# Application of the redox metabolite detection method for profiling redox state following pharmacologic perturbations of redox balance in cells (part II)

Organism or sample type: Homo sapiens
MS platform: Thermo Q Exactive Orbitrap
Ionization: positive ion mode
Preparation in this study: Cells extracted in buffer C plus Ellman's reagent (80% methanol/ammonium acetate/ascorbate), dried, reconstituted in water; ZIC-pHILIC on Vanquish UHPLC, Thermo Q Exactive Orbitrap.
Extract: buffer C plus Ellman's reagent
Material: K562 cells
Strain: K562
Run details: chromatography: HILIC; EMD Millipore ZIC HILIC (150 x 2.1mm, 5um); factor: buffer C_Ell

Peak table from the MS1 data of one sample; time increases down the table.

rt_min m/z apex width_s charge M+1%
16.52 400.243 6.8e4 263 - -
16.52 141.091 4.9e4 265 - -
16.55 291.639 6.3e4 24 - -
16.55 251.185 6.0e4 258 - -
16.55 714.725 5.6e4 15 - -
16.55 270.148 5.4e4 37 - -
16.55 709.646 5.1e4 11 - -
16.59 158.165 9.9e5 129 - -
16.59 352.259 5.1e4 35 - -
16.63 146.159 6.2e4 28 - -
16.66 151.096 8.2e4 260 - -
16.70 179.990 5.8e4 230 - -
16.74 139.018 7.3e4 28 - -
16.85 238.898 6.3e4 245 - -
16.85 274.944 5.9e4 204 - -
16.88 376.891 5.1e4 173 - -
16.99 374.903 5.1e4 164 - -
17.10 129.139 8.8e5 83 - -
17.10 709.790 1.2e5 22 - -
17.10 159.168 9.6e4 81 - -
17.10 198.001 9.6e4 208 - -
17.14 214.099 7.6e4 256 - -
17.14 621.568 7.6e4 7 - -
17.14 127.039 6.6e4 184 - -
17.14 146.160 5.7e4 9 - -
17.17 621.318 9.8e4 26 - -
17.17 139.018 7.1e4 107 - -
17.17 124.039 5.6e4 15 - -
17.28 119.085 1.3e5 35 - -
17.28 240.142 1.1e5 274 - -
17.28 223.063 4.8e4 261 - -
17.39 146.171 5.3e4 11 - -
17.47 710.363 5.6e4 20 - -
17.50 143.039 2.6e5 221 - -
17.50 621.193 8.0e4 42 - -
17.50 120.023 6.5e4 160 - -
17.50 233.967 6.0e4 99 - -
17.54 458.689 1.1e5 83 - -
17.54 151.112 7.2e4 256 - -
17.54 391.283 4.9e4 57 - -
